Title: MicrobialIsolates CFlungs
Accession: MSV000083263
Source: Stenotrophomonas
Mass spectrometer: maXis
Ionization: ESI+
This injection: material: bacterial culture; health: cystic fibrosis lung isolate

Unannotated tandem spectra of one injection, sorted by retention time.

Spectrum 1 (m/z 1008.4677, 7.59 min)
614.1797 / 6.4; 615.1826 / 4.6; 616.1752 / 100.0; 617.1791 / 41.0; 618.1813 / 10.9

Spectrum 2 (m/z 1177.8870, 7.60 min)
339.2688 / 14.9; 340.2719 / 4.1; 357.2820 / 100.0; 357.8993 / 4.5; 358.2830 / 65.3; 359.2851 / 6.7; 375.2897 / 24.9; 376.2928 / 5.1; 785.5948 / 87.2; 786.5971 / 69.9; 787.5980 / 19.6

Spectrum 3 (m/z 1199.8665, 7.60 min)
415.2827 / 100.0; 416.2852 / 26.7; 417.2883 / 4.1; 433.2924 / 11.9; 807.5746 / 46.3; 808.5769 / 24.4; 809.5787 / 6.7

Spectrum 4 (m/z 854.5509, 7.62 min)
164.0072 / 6.8; 299.2584 / 6.7; 401.2058 / 5.9; 419.2167 / 57.3; 420.2199 / 7.9; 440.2771 / 5.0; 462.2595 / 100.0; 463.2632 / 22.7; 464.2667 / 7.1

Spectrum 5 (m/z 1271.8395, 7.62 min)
299.2580 / 53.8; 300.2611 / 12.1; 422.2653 / 19.2; 423.2703 / 5.0; 440.2771 / 100.0; 441.2804 / 22.3; 442.2823 / 4.5; 879.5455 / 61.7; 880.5472 / 30.4; 881.5533 / 11.1

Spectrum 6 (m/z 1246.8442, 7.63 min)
419.2158 / 8.6; 462.2596 / 100.0; 463.2617 / 25.0; 464.2641 / 5.0; 854.5499 / 29.7; 855.5525 / 18.1; 856.5576 / 5.1

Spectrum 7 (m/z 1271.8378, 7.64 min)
299.2589 / 36.9; 300.2623 / 7.2; 422.2672 / 22.7; 423.2670 / 4.5; 440.2780 / 100.0; 441.2815 / 20.5; 442.2857 / 4.3; 879.5464 / 56.2; 880.5506 / 25.8; 881.5535 / 7.2

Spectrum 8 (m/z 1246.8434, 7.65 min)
419.2166 / 7.1; 459.2521 / 4.1; 462.2591 / 100.0; 463.2609 / 26.6; 854.5495 / 26.5; 855.5541 / 15.1; 856.5552 / 5.4

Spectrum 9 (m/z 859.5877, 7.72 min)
294.2757 / 6.0; 299.2564 / 13.7; 300.2638 / 4.5; 325.2725 / 100.0; 326.2767 / 19.3; 327.2763 / 4.2; 401.2025 / 5.2; 419.2238 / 10.7; 420.2212 / 9.4; 462.2541 / 9.3; 463.2586 / 11.9; 464.2659 / 4.4; 466.2922 / 74.4; 467.2940 / 25.4; 471.2682 / 5.7

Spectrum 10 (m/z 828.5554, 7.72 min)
299.2576 / 33.9; 422.2660 / 10.3; 440.2767 / 100.0; 441.2792 / 7.3

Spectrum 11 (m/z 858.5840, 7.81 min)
135.1144 / 4.3; 251.2368 / 4.2; 294.2742 / 4.7; 325.2734 / 100.0; 326.2773 / 24.1; 327.2804 / 6.5; 419.2188 / 6.7; 462.2557 / 8.0; 463.2640 / 4.6; 466.2934 / 66.4; 467.2946 / 16.2; 468.3008 / 7.5

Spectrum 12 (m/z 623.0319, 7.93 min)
269.9397 / 13.7; 291.9411 / 12.3; 292.9163 / 11.1; 309.9508 / 10.3; 331.9505 / 12.8; 351.9609 / 10.4; 373.9648 / 13.1; 393.9706 / 33.4; 395.9629 / 15.0; 413.9737 / 27.6; 415.9707 / 15.4; 455.9846 / 17.9; 475.9922 / 38.8; 477.9901 / 36.8; 540.0051 / 86.3; 541.0076 / 13.2; 558.0167 / 29.8; 623.0308 / 100.0

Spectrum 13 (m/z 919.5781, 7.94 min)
313.2731 / 96.3; 325.2715 / 62.8; 454.2889 / 98.1; 466.2935 / 100.0; 510.2618 / 35.8; 677.9748 / 35.8; 789.9857 / 46.8

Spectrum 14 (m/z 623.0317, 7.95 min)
292.9241 / 11.2; 329.9555 / 10.4; 331.9522 / 24.9; 333.9479 / 11.1; 351.9624 / 13.0; 393.9720 / 37.9; 395.9677 / 10.4; 413.9738 / 21.6; 415.9732 / 16.1; 455.9862 / 28.0; 457.9841 / 15.9; 475.9952 / 28.5; 477.9876 / 32.4; 540.0050 / 87.3; 541.0126 / 15.3; 558.0142 / 45.9; 559.0124 / 13.7; 623.0316 / 100.0

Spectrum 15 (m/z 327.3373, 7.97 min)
242.2490 / 4.6; 310.3093 / 11.2; 327.3366 / 100.0

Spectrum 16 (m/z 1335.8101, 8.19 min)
180.9792 / 5.8; 198.9896 / 15.6; 311.1177 / 19.9; 423.2413 / 25.5; 424.2450 / 8.9; 440.2673 / 100.0; 441.2694 / 25.4; 442.2641 / 4.6; 445.2233 / 25.2; 446.2255 / 4.3; 447.2302 / 5.3; 457.2933 / 15.7; 467.2077 / 5.5; 862.4952 / 12.9; 863.5073 / 5.9; 867.4593 / 7.5; 879.5245 / 13.6; 880.5298 / 4.9

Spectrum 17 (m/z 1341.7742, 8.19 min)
198.9915 / 11.8; 311.1151 / 19.1; 423.2402 / 27.4; 424.2394 / 8.3; 440.2660 / 100.0; 441.2696 / 24.6; 442.2673 / 10.1; 445.2221 / 85.7; 446.2234 / 13.3; 447.2229 / 7.6; 457.2925 / 7.7; 467.2025 / 41.3; 468.2089 / 7.9; 480.3070 / 9.1; 867.4588 / 20.5; 868.4586 / 10.8; 880.5280 / 7.6; 884.4769 / 11.3

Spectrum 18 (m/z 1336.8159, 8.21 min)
180.9808 / 5.5; 198.9913 / 19.2; 311.1158 / 15.9; 423.2408 / 28.0; 424.2432 / 10.5; 440.2676 / 100.0; 441.2690 / 24.8; 442.2653 / 6.5; 445.2232 / 27.1; 446.2261 / 7.4; 457.2928 / 10.0; 458.2911 / 4.2; 467.2048 / 5.3; 862.4963 / 14.4; 867.4504 / 7.9; 879.5262 / 9.1; 880.5325 / 6.7

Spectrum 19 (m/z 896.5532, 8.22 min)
113.1322 / 5.5; 180.9813 / 26.2; 181.9805 / 5.8; 198.9908 / 36.8; 202.9586 / 7.0; 220.9716 / 9.4; 311.1163 / 20.8; 423.2426 / 16.9; 424.2393 / 5.8; 434.9246 / 4.9; 440.2677 / 100.0; 441.2697 / 27.0; 442.2680 / 6.9; 445.2244 / 14.1; 446.2227 / 5.5; 457.2931 / 5.5; 867.4473 / 4.9; 883.4219 / 4.7

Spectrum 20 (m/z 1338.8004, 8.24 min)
180.9813 / 5.9; 198.9903 / 26.1; 311.1162 / 17.1; 423.2417 / 29.6; 424.2450 / 9.6; 440.2677 / 100.0; 441.2700 / 30.0; 442.2662 / 11.6; 445.2222 / 36.1; 446.2260 / 9.1; 457.2926 / 15.6; 467.2024 / 8.8; 480.3073 / 6.0; 862.4999 / 11.7; 863.5049 / 5.4; 867.4571 / 9.4; 879.5255 / 11.8; 880.5237 / 5.0

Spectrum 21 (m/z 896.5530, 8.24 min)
99.0072 / 5.0; 113.1335 / 8.0; 180.9801 / 33.0; 198.9908 / 62.5; 199.9938 / 4.3; 200.9893 / 5.2; 220.9736 / 4.6; 311.1167 / 14.5; 423.2404 / 26.1; 424.2442 / 5.5; 434.9196 / 4.6; 440.2673 / 100.0; 441.2685 / 27.7; 442.2661 / 6.8; 445.2234 / 9.1; 457.2948 / 4.9; 867.4584 / 4.6; 883.4183 / 5.3

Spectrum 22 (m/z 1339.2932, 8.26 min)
198.9918 / 13.6; 311.1168 / 12.4; 423.2408 / 25.4; 424.2429 / 7.7; 440.2688 / 100.0; 441.2711 / 26.8; 442.2680 / 9.8; 445.2228 / 30.2; 446.2256 / 6.4; 457.2926 / 10.5; 458.2988 / 5.4; 467.2036 / 6.3; 480.3100 / 4.8; 862.5003 / 8.3; 863.4978 / 6.3; 867.4590 / 7.6; 879.5262 / 8.4; 880.5269 / 9.2

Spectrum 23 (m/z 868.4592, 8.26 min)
180.9810 / 4.9; 198.9937 / 9.0; 200.9910 / 4.8; 202.9621 / 34.8; 220.9722 / 31.1; 221.9731 / 6.2; 333.0960 / 17.5; 423.2382 / 6.6; 425.2442 / 4.9; 440.2652 / 10.3; 442.2652 / 5.1; 445.2239 / 100.0; 446.2264 / 19.0; 447.2237 / 13.2

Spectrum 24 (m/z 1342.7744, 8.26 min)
180.9800 / 17.7; 198.9915 / 41.0; 311.1151 / 23.8; 333.0969 / 13.5; 423.2406 / 22.3; 424.2425 / 11.9; 440.2679 / 96.9; 441.2702 / 44.9; 442.2681 / 17.9; 445.2230 / 100.0; 446.2263 / 25.6; 447.2246 / 17.2; 467.2044 / 39.5; 468.2079 / 19.4; 480.3091 / 22.7; 481.3127 / 13.9; 867.4569 / 22.5; 868.4537 / 21.6

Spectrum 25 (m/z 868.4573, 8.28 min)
180.9784 / 6.9; 198.9904 / 9.8; 200.9869 / 4.9; 202.9626 / 27.0; 204.9571 / 5.8; 220.9730 / 44.3; 311.1177 / 6.9; 312.1180 / 7.7; 315.0850 / 6.9; 333.0978 / 18.7; 334.1008 / 7.0; 424.2477 / 4.6; 425.2447 / 6.3; 441.2673 / 7.3; 442.2682 / 6.8; 445.2239 / 100.0; 446.2250 / 31.5; 447.2220 / 6.9

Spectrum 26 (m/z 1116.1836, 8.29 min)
113.1328 / 5.7; 180.9805 / 12.3; 198.9915 / 38.5; 311.1166 / 32.1; 423.2387 / 28.6; 424.2455 / 8.0; 440.2670 / 100.0; 441.2731 / 26.1; 442.2713 / 9.1; 445.2222 / 18.9; 446.2259 / 5.2; 457.2910 / 14.7; 458.2963 / 5.4; 862.4991 / 15.2; 863.5049 / 5.3; 864.5052 / 6.5; 879.5223 / 8.1; 880.5216 / 6.3

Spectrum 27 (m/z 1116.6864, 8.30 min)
113.1325 / 4.5; 198.9913 / 20.2; 311.1156 / 19.1; 312.1146 / 4.0; 423.2408 / 19.8; 424.2435 / 8.7; 440.2674 / 100.0; 441.2706 / 25.1; 442.2710 / 8.1; 445.2271 / 12.5; 446.2247 / 6.4; 457.2924 / 8.7; 862.4964 / 10.1; 867.4510 / 4.9; 879.5223 / 6.8; 880.5323 / 5.1

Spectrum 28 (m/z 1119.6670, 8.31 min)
180.9800 / 13.0; 198.9914 / 32.1; 311.1146 / 23.3; 423.2390 / 22.6; 424.2413 / 6.9; 440.2661 / 100.0; 441.2682 / 19.4; 442.2654 / 5.9; 445.2212 / 21.9; 446.2256 / 5.3; 457.2921 / 10.9; 458.2979 / 4.7; 467.2035 / 7.4; 468.3100 / 7.8; 862.4997 / 7.8; 867.4521 / 7.2; 879.5250 / 5.9; 880.5197 / 6.5

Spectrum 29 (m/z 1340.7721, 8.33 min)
198.9918 / 13.1; 311.1166 / 15.3; 423.2406 / 35.5; 424.2427 / 9.0; 440.2674 / 100.0; 441.2703 / 27.6; 442.2692 / 11.8; 445.2221 / 46.9; 446.2244 / 12.3; 457.2906 / 7.8; 467.2039 / 14.8; 468.3090 / 9.5; 480.3101 / 5.9; 862.4992 / 7.4; 867.4521 / 13.6; 868.4551 / 5.7; 879.5236 / 8.7; 880.5310 / 8.0

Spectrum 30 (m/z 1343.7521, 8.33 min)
198.9911 / 46.0; 311.1157 / 27.3; 423.2423 / 33.2; 440.2666 / 93.8; 441.2706 / 30.7; 442.2679 / 19.2; 445.2217 / 100.0; 446.2257 / 42.5; 447.2266 / 13.6; 457.2944 / 12.0; 467.2045 / 53.5; 468.2078 / 20.4; 468.3064 / 37.2; 469.2040 / 13.0; 480.3089 / 25.0; 867.4563 / 18.7; 868.4566 / 18.7; 905.3994 / 12.2

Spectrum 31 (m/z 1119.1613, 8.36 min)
180.9792 / 13.3; 198.9904 / 32.3; 311.1151 / 21.5; 312.1191 / 5.8; 423.2415 / 23.8; 424.2384 / 7.0; 425.2345 / 5.5; 440.2670 / 100.0; 441.2692 / 21.6; 442.2675 / 9.4; 445.2194 / 28.5; 446.2282 / 5.4; 457.2969 / 9.5; 467.2053 / 17.6; 468.3076 / 10.5; 862.4969 / 7.9; 879.5261 / 6.3; 880.5219 / 6.0

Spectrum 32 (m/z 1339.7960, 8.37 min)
198.9902 / 15.0; 311.1142 / 18.1; 312.1196 / 4.7; 423.2411 / 32.9; 424.2430 / 8.8; 440.2664 / 100.0; 441.2700 / 26.0; 442.2666 / 10.5; 443.2649 / 4.9; 445.2220 / 50.1; 446.2243 / 9.8; 457.2931 / 10.0; 467.2032 / 13.7; 862.4993 / 8.0; 863.5010 / 6.4; 867.4552 / 10.6; 879.5240 / 10.1; 880.5388 / 5.2

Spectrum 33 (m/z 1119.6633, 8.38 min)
180.9811 / 10.5; 198.9899 / 27.1; 311.1175 / 17.4; 423.2432 / 30.2; 424.2458 / 9.9; 440.2680 / 100.0; 441.2680 / 28.3; 442.2664 / 7.3; 443.2683 / 6.0; 445.2211 / 24.3; 446.2274 / 12.7; 457.2932 / 11.0; 467.2008 / 12.5; 468.3046 / 9.6; 862.4920 / 7.1; 867.4464 / 7.6; 879.5220 / 4.2

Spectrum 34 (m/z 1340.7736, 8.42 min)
198.9897 / 33.2; 311.1149 / 11.7; 423.2411 / 32.3; 424.2435 / 7.5; 440.2679 / 100.0; 441.2686 / 30.9; 442.2656 / 10.3; 445.2226 / 65.9; 446.2224 / 20.5; 457.2955 / 13.1; 467.2048 / 18.6; 468.3098 / 7.0; 862.4990 / 9.5; 867.4587 / 16.9; 869.4551 / 8.6; 879.5214 / 8.6; 880.5295 / 8.2; 884.4754 / 7.8

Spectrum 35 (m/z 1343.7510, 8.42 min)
198.9901 / 18.2; 311.1157 / 17.3; 333.0954 / 11.8; 423.2394 / 25.9; 424.2453 / 9.2; 440.2678 / 71.7; 441.2680 / 26.1; 442.2666 / 14.3; 445.2226 / 100.0; 446.2238 / 29.4; 447.2263 / 14.2; 467.2035 / 67.0; 468.2066 / 13.3; 468.3065 / 16.2; 867.4554 / 24.5; 868.4644 / 15.1; 884.4737 / 10.4; 889.4364 / 15.3

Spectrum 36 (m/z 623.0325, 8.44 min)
125.9914 / 17.6; 248.9206 / 19.8; 288.9273 / 14.1; 289.9413 / 20.6; 290.9256 / 23.5; 327.9522 / 15.4; 331.9532 / 22.7; 393.9689 / 35.1; 413.9774 / 42.5; 415.9702 / 28.6; 455.9877 / 39.5; 457.9826 / 19.9; 475.9953 / 27.1; 477.9884 / 68.0; 540.0049 / 100.0; 558.0189 / 27.9; 559.0242 / 14.8; 623.0293 / 92.2

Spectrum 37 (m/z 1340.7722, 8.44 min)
198.9897 / 13.9; 311.1157 / 13.9; 423.2400 / 31.0; 424.2444 / 10.5; 440.2669 / 100.0; 441.2708 / 32.0; 442.2642 / 9.2; 445.2218 / 52.5; 446.2251 / 15.8; 447.2235 / 7.2; 457.2973 / 11.1; 467.2056 / 21.1; 468.2096 / 8.7; 863.4990 / 7.4; 867.4512 / 21.9; 868.4570 / 9.7; 879.5261 / 9.7; 884.4766 / 6.7

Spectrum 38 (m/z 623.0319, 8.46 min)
243.9444 / 11.1; 287.9476 / 12.4; 289.9452 / 19.2; 290.9298 / 18.1; 291.9385 / 10.1; 331.9543 / 24.2; 351.9636 / 16.8; 393.9683 / 52.6; 413.9762 / 20.1; 415.9719 / 21.0; 455.9884 / 36.7; 457.9815 / 12.0; 475.9953 / 31.0; 477.9863 / 36.1; 540.0054 / 95.2; 541.0069 / 18.1; 558.0186 / 37.3; 623.0325 / 100.0

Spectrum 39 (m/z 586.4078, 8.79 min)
301.1413 / 100.0; 302.1454 / 20.0; 303.1530 / 5.0; 308.2580 / 41.6; 309.2605 / 6.2

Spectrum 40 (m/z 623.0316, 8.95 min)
267.9406 / 15.2; 289.9465 / 21.4; 309.9525 / 19.9; 331.9515 / 35.8; 333.9515 / 16.9; 353.9572 / 17.4; 354.9465 / 14.4; 393.9711 / 28.8; 411.9764 / 15.0; 413.9763 / 33.5; 415.9727 / 19.7; 455.9886 / 33.2; 475.9954 / 45.8; 477.9905 / 44.9; 540.0068 / 84.3; 541.0087 / 21.8; 558.0156 / 48.6; 623.0298 / 100.0

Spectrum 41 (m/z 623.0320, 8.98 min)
125.9905 / 14.2; 289.9413 / 24.2; 290.9236 / 16.1; 329.9589 / 13.0; 331.9511 / 32.6; 333.9454 / 11.6; 351.9612 / 25.1; 393.9719 / 48.4; 413.9754 / 31.9; 415.9673 / 25.0; 455.9868 / 29.3; 457.9814 / 16.6; 475.9931 / 32.6; 477.9913 / 46.2; 495.9991 / 11.8; 540.0051 / 74.8; 558.0155 / 30.3; 623.0342 / 100.0

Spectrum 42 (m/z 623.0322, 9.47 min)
267.9364 / 13.5; 274.9333 / 13.0; 291.9392 / 13.3; 331.9552 / 22.3; 333.9563 / 11.0; 351.9612 / 19.8; 353.9539 / 15.3; 373.9622 / 10.8; 393.9703 / 41.3; 413.9744 / 23.2; 415.9719 / 18.6; 455.9879 / 33.7; 475.9914 / 34.3; 477.9886 / 44.8; 540.0046 / 91.0; 541.0142 / 24.0; 558.0159 / 54.3; 623.0312 / 100.0

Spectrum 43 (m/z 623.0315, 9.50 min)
125.9967 / 9.0; 274.9335 / 11.6; 287.9467 / 9.1; 289.9448 / 18.5; 291.9354 / 9.2; 309.9466 / 9.1; 331.9543 / 22.5; 351.9634 / 18.0; 393.9709 / 34.2; 395.9659 / 10.3; 413.9754 / 29.6; 415.9723 / 15.0; 455.9880 / 27.5; 475.9932 / 32.0; 477.9907 / 27.9; 540.0063 / 100.0; 558.0140 / 31.4; 623.0306 / 79.4

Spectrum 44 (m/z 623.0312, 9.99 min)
267.9444 / 8.5; 289.9473 / 9.5; 291.9373 / 12.8; 309.9577 / 7.8; 311.9489 / 11.4; 351.9589 / 17.3; 352.9465 / 8.2; 393.9711 / 24.1; 413.9776 / 15.4; 415.9704 / 10.9; 455.9896 / 17.8; 457.9795 / 10.4; 475.9952 / 28.6; 477.9850 / 28.2; 540.0054 / 63.6; 541.0150 / 13.8; 558.0190 / 28.1; 623.0301 / 100.0

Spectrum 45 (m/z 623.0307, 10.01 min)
267.9413 / 13.6; 269.9398 / 17.7; 287.9474 / 14.1; 290.9329 / 12.9; 331.9528 / 28.9; 351.9610 / 15.1; 391.9725 / 14.0; 393.9715 / 44.6; 413.9748 / 33.1; 415.9750 / 27.3; 455.9847 / 42.3; 475.9911 / 29.4; 477.9873 / 76.5; 494.0039 / 14.1; 540.0033 / 100.0; 541.0051 / 17.8; 558.0163 / 53.6; 623.0287 / 93.6

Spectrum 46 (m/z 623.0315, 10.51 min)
248.9783 / 12.7; 287.9469 / 11.9; 289.9444 / 15.3; 292.9243 / 9.9; 329.9523 / 11.8; 331.9566 / 14.5; 333.9529 / 11.4; 349.9651 / 11.1; 351.9593 / 10.8; 352.9472 / 19.8; 393.9700 / 43.9; 413.9802 / 31.0; 455.9880 / 14.7; 475.9924 / 39.4; 477.9875 / 36.0; 540.0066 / 100.0; 558.0172 / 41.1; 623.0316 / 67.0

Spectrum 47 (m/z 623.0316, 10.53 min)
125.9906 / 19.6; 269.9362 / 17.9; 289.9444 / 17.8; 290.9242 / 23.1; 331.9543 / 26.9; 333.9478 / 15.9; 393.9711 / 44.5; 395.9672 / 16.6; 413.9749 / 29.0; 415.9725 / 19.4; 455.9849 / 29.4; 457.9797 / 21.4; 475.9910 / 36.2; 477.9878 / 79.0; 540.0036 / 100.0; 541.0064 / 21.0; 558.0142 / 34.4; 623.0327 / 99.8

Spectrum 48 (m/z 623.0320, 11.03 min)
269.9372 / 14.8; 289.9448 / 16.9; 291.9350 / 14.8; 329.9576 / 15.7; 331.9554 / 22.3; 351.9584 / 17.2; 352.9428 / 14.4; 391.9770 / 15.8; 393.9721 / 36.9; 395.9656 / 13.1; 413.9781 / 29.3; 415.9709 / 21.0; 455.9863 / 34.2; 475.9891 / 38.5; 477.9851 / 71.4; 540.0048 / 80.2; 558.0170 / 35.9; 623.0336 / 100.0

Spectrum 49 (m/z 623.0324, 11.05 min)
269.9370 / 9.5; 289.9452 / 14.5; 290.9276 / 22.3; 291.9364 / 14.2; 331.9534 / 17.1; 351.9624 / 14.1; 353.9531 / 10.1; 391.9772 / 9.5; 393.9708 / 49.3; 413.9766 / 37.5; 415.9753 / 18.4; 455.9935 / 27.5; 475.9924 / 32.7; 477.9902 / 44.5; 540.0054 / 77.4; 541.0143 / 12.6; 558.0155 / 55.2; 623.0321 / 100.0

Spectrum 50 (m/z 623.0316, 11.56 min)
125.9916 / 11.9; 204.9707 / 12.9; 247.9339 / 15.7; 289.9425 / 24.0; 331.9533 / 27.8; 351.9614 / 13.7; 393.9694 / 37.8; 413.9777 / 37.8; 415.9719 / 21.9; 455.9882 / 54.8; 475.9956 / 33.3; 477.9885 / 55.5; 481.4242 / 51.8; 540.0057 / 75.9; 541.0027 / 15.2; 558.0199 / 37.8; 559.0161 / 16.0; 623.0319 / 100.0

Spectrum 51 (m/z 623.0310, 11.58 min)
191.9635 / 13.4; 289.9432 / 18.0; 331.9537 / 44.5; 349.9628 / 21.1; 351.9613 / 28.4; 353.9582 / 18.6; 393.9698 / 31.2; 413.9781 / 23.3; 455.9865 / 27.9; 457.9825 / 17.1; 475.9931 / 32.0; 477.9884 / 39.4; 481.4228 / 32.3; 482.4270 / 21.7; 540.0068 / 100.0; 541.0148 / 18.0; 558.0173 / 57.1; 623.0319 / 87.6

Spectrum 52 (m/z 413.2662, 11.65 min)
189.0151 / 3.0; 301.1403 / 10.4; 413.2662 / 100.0

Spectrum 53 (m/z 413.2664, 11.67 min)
301.1413 / 11.1; 413.2652 / 100.0

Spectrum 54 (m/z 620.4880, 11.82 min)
247.9348 / 16.5; 269.9362 / 26.6; 289.9438 / 27.3; 331.9508 / 20.5; 351.9604 / 16.3; 371.9700 / 16.8; 393.9699 / 36.2; 413.9758 / 26.4; 415.9699 / 40.4; 416.9572 / 15.6; 455.9914 / 43.8; 475.9990 / 33.3; 477.9890 / 37.1; 478.9847 / 21.9; 481.4311 / 14.0; 540.0040 / 100.0; 541.0068 / 18.7; 558.0153 / 29.3

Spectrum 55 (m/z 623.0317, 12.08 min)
125.9933 / 22.0; 269.9355 / 19.7; 274.9302 / 17.7; 287.9451 / 17.9; 331.9544 / 13.7; 333.9469 / 10.8; 351.9629 / 19.6; 373.9655 / 13.0; 393.9688 / 36.6; 413.9766 / 18.6; 414.9636 / 11.7; 415.9711 / 20.6; 455.9894 / 16.5; 475.9932 / 20.6; 477.9960 / 43.8; 540.0073 / 68.3; 558.0146 / 39.7; 623.0293 / 100.0

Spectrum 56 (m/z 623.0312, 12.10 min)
267.9406 / 14.8; 269.9374 / 18.8; 289.9449 / 18.3; 331.9529 / 28.6; 351.9591 / 21.8; 353.9576 / 28.6; 393.9704 / 47.5; 413.9813 / 24.7; 414.9654 / 14.8; 415.9698 / 21.8; 455.9879 / 15.9; 475.9939 / 21.1; 477.9899 / 39.3; 478.9823 / 14.8; 540.0031 / 83.4; 541.0085 / 13.7; 558.0186 / 45.7; 623.0311 / 100.0

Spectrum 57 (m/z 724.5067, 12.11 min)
109.0999 / 5.0; 121.1012 / 4.2; 153.1284 / 4.2; 198.9746 / 7.6; 237.2207 / 9.5; 299.2581 / 10.3; 311.2572 / 5.8; 533.4533 / 12.8; 534.4563 / 7.0; 535.4720 / 100.0; 536.4753 / 33.4; 537.4813 / 8.0

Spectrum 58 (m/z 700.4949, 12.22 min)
195.0026 / 4.9; 211.2057 / 5.1; 299.2565 / 4.2; 509.4561 / 100.0; 510.4613 / 39.0; 511.4614 / 15.1

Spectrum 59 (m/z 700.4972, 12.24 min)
95.0861 / 4.0; 195.0041 / 4.5; 285.2428 / 6.2; 299.2601 / 4.0; 509.4560 / 100.0; 510.4591 / 44.5; 511.4601 / 10.4

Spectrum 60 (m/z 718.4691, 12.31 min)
95.0868 / 6.1; 109.0999 / 5.4; 195.0030 / 100.0; 196.0042 / 5.7; 299.2545 / 9.1; 401.2120 / 5.9; 523.4690 / 19.6; 524.4741 / 15.7; 525.4750 / 23.7; 526.4825 / 13.6; 533.4530 / 6.2; 535.4715 / 7.6; 547.4699 / 7.8; 718.4688 / 42.5

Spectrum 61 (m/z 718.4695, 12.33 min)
176.9959 / 13.0; 195.0034 / 100.0; 197.0039 / 7.0; 299.2604 / 6.8; 523.4705 / 20.6; 524.4729 / 30.7; 525.4761 / 39.4; 526.4820 / 9.2; 527.4863 / 7.6; 545.4478 / 6.5; 718.4708 / 69.8

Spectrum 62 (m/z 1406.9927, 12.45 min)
195.0040 / 8.5; 523.4711 / 100.0; 524.4767 / 47.0; 525.4774 / 14.4; 535.4692 / 7.2; 536.4770 / 11.0; 695.4879 / 6.9; 696.4866 / 5.3; 712.5024 / 4.6; 717.4646 / 12.1; 718.4606 / 5.4; 1389.9683 / 13.3; 1390.9756 / 4.3

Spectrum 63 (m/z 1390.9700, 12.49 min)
509.4522 / 8.2; 523.4727 / 100.0; 524.4750 / 37.1; 535.4675 / 4.8; 695.4808 / 4.7

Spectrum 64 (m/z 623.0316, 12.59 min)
248.9766 / 18.0; 269.9343 / 17.0; 289.9410 / 32.3; 329.9552 / 28.5; 331.9558 / 19.4; 333.9466 / 16.6; 351.9619 / 19.0; 391.9774 / 22.8; 393.9698 / 45.4; 413.9749 / 23.6; 455.9864 / 42.8; 475.9933 / 42.2; 477.9917 / 35.3; 540.0071 / 93.5; 541.0109 / 27.5; 558.0161 / 39.6; 602.0178 / 17.6; 623.0316 / 100.0

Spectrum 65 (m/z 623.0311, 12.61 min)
227.9251 / 13.6; 287.9507 / 14.4; 291.9351 / 15.1; 311.9462 / 12.1; 331.9558 / 21.9; 373.9605 / 26.3; 393.9716 / 30.3; 413.9694 / 16.7; 415.9736 / 32.5; 455.9915 / 17.4; 457.9871 / 11.8; 475.9908 / 23.5; 477.9858 / 41.8; 540.0063 / 81.4; 540.9994 / 16.6; 558.0187 / 40.1; 559.0236 / 13.4; 623.0304 / 100.0

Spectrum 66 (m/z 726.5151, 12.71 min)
95.0853 / 5.9; 121.0992 / 6.2; 165.1603 / 6.8; 195.0032 / 7.9; 237.2210 / 5.4; 299.2512 / 5.0; 311.2563 / 6.5; 313.2711 / 4.1; 535.4725 / 100.0; 536.4755 / 39.8; 537.4796 / 11.1; 685.4326 / 4.8

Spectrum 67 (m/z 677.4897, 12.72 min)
439.2047 / 20.8; 440.2035 / 4.9; 495.2638 / 70.1; 496.2650 / 23.0; 535.4714 / 8.5; 551.3281 / 21.0; 552.3320 / 6.4; 607.3893 / 13.5; 608.4034 / 4.8; 663.4526 / 100.0; 664.4536 / 31.0

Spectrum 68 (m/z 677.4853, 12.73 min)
184.0713 / 5.9; 383.1380 / 6.9; 439.2051 / 33.4; 495.2650 / 75.3; 496.2700 / 20.8; 535.4732 / 5.2; 536.4745 / 7.1; 551.3282 / 27.6; 552.3267 / 8.6; 607.3914 / 8.1; 608.3944 / 5.0; 663.4547 / 100.0; 664.4568 / 35.3

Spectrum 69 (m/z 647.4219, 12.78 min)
137.1315 / 5.2; 254.2453 / 4.5; 299.2641 / 5.1; 509.4580 / 100.0; 510.4584 / 21.5; 535.3002 / 7.3; 647.4202 / 7.7

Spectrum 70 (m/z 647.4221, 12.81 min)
95.0851 / 4.2; 268.2645 / 5.7; 509.4566 / 100.0; 510.4576 / 16.7

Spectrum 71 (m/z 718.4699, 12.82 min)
109.1012 / 5.8; 176.9923 / 9.7; 195.0033 / 100.0; 196.0018 / 5.5; 299.2535 / 13.1; 509.4550 / 5.4; 523.4692 / 13.2; 524.4772 / 21.7; 525.4788 / 31.2; 526.4832 / 6.7; 527.4865 / 9.3; 573.4925 / 5.2; 718.4694 / 61.8

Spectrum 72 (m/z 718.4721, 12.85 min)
95.0858 / 8.1; 109.0987 / 7.4; 151.1472 / 5.9; 195.0033 / 100.0; 196.0071 / 14.1; 299.2598 / 5.9; 401.2002 / 6.4; 523.4688 / 20.7; 524.4721 / 16.7; 525.4770 / 28.1; 526.4808 / 11.1; 535.4672 / 6.9; 549.5154 / 5.9; 718.4673 / 41.7

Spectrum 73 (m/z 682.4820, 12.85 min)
307.1104 / 4.1; 383.1402 / 7.3; 384.1461 / 4.2; 439.2024 / 33.0; 440.2075 / 7.3; 495.2660 / 79.7; 496.2694 / 34.2; 497.2720 / 6.5; 551.3276 / 35.7; 552.3304 / 15.3; 553.3344 / 6.0; 607.3904 / 14.7; 608.3949 / 7.5; 663.4534 / 100.0; 664.4569 / 57.2; 665.4555 / 18.0; 666.4641 / 4.5

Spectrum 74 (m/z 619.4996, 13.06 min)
269.9360 / 21.4; 289.9372 / 19.7; 329.9560 / 31.0; 331.9545 / 23.8; 353.9598 / 19.9; 393.9711 / 42.6; 413.9703 / 36.5; 415.9699 / 30.1; 455.9884 / 21.6; 475.9932 / 81.5; 477.9884 / 64.4; 540.0099 / 100.0; 558.0203 / 65.1; 619.5049 / 22.4
